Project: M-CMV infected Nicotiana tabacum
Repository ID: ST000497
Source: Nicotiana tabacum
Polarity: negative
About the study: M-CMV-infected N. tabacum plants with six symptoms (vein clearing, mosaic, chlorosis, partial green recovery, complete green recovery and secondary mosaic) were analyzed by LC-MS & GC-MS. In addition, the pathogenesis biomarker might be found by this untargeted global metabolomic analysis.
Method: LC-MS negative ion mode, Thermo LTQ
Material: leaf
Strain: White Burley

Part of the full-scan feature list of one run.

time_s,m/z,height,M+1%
353,845.7,7.7e3,57
353,334.7,6.0e3,35
353,513.3,2.7e4,30
353,843.7,1.5e4,48
353,807.8,1.4e4,58
353,661.8,4.9e3,-
353,763.6,4.8e3,60
353,775.8,4.7e3,-
354,417.5,7.6e3,-
354,559.6,3.1e4,-
354,909.4,4.8e3,-
355,644.7,1.2e4,-
355,570.1,1.2e4,35
355,297.4,9.6e3,20
355,737.7,7.7e3,45
355,396.6,7.7e3,-
355,519.6,4.7e3,-
356,480.5,1.3e5,35
356,542.0,1.3e4,33
356,397.3,8.5e3,-
356,353.2,6.7e3,-
356,736.7,4.7e3,-
357,695.6,1.5e4,54
357,835.7,7.7e3,-
358,527.5,7.8e3,33
358,743.6,3.8e4,50
358,599.5,7.0e3,40
358,501.5,6.9e3,30
360,886.3,1.1e4,-
360,405.5,8.8e3,-
360,241.3,5.4e3,-
360,837.6,1.4e5,50
360,719.6,3.2e4,48
360,396.9,1.7e4,-
360,279.4,1.4e4,-
360,353.0,1.4e4,-
361,874.7,1.7e4,-
361,618.7,7.4e3,-
363,350.7,7.5e3,22
363,872.4,6.0e3,-
363,917.4,4.8e3,66
365,817.7,1.5e5,46
366,311.5,4.4e4,21
367,923.3,7.3e3,-
367,792.8,6.8e3,-
367,255.3,1.2e5,20
367,134.9,3.2e4,-
367,173.0,1.6e4,-
367,936.8,1.3e4,-
368,373.0,1.1e5,20
368,793.7,8.8e4,45
368,329.1,8.4e4,20
368,372.3,2.0e4,-
368,940.5,1.0e4,-
368,924.5,5.7e3,-
371,788.7,1.1e4,-
371,939.5,2.2e4,-
371,875.7,9.3e3,-
371,280.4,7.4e3,-
372,787.7,1.9e4,45
372,789.7,1.7e4,-
372,731.7,6.3e3,-
372,873.6,3.1e4,-
372,926.7,1.6e4,-
372,885.2,1.5e4,-
373,941.4,1.2e4,59
373,872.3,1.1e4,-
373,773.1,5.1e3,-
373,937.5,5.1e4,81
373,347.4,4.6e4,21
373,371.8,3.2e4,-
373,871.3,1.1e4,-
373,643.2,1.0e4,-
373,846.7,9.7e3,71
373,774.9,9.4e3,61
373,662.8,7.7e3,-
373,889.2,7.3e3,60
373,891.4,7.1e3,-
373,779.6,6.7e3,-
373,712.7,6.5e3,-
373,753.4,6.1e3,-
373,166.1,6.0e3,-
373,647.8,5.7e3,-
373,255.3,1.0e6,19
373,373.0,8.4e5,20
373,329.1,7.1e5,18
373,91.0,4.2e5,4
373,659.1,3.0e5,-
373,135.0,2.9e5,5
373,372.3,2.6e5,-
373,747.6,6.6e4,45
373,661.3,4.2e4,19
373,92.0,1.9e4,-
373,365.2,1.5e4,-
373,745.6,1.4e4,64
373,675.1,1.3e4,-
373,123.1,1.2e4,-
373,845.7,1.1e4,-
373,367.3,8.9e3,33
373,777.1,8.5e3,-
373,325.4,7.4e3,-
373,392.0,7.2e3,-
373,813.6,6.9e3,80
373,390.3,6.5e3,-
373,106.9,6.2e3,-
373,935.3,6.2e3,-
373,713.9,5.5e3,-
374,404.5,1.9e4,-
374,167.1,1.1e4,-
374,859.4,9.2e3,53
374,858.8,8.1e3,-
374,914.5,7.6e3,-
374,732.7,5.8e3,-
374,420.9,5.8e3,-
374,707.7,5.7e3,-
374,96.9,1.3e4,-
374,861.6,5.4e3,-
375,913.5,1.5e4,-
376,144.9,3.0e4,-
376,159.1,1.1e4,11
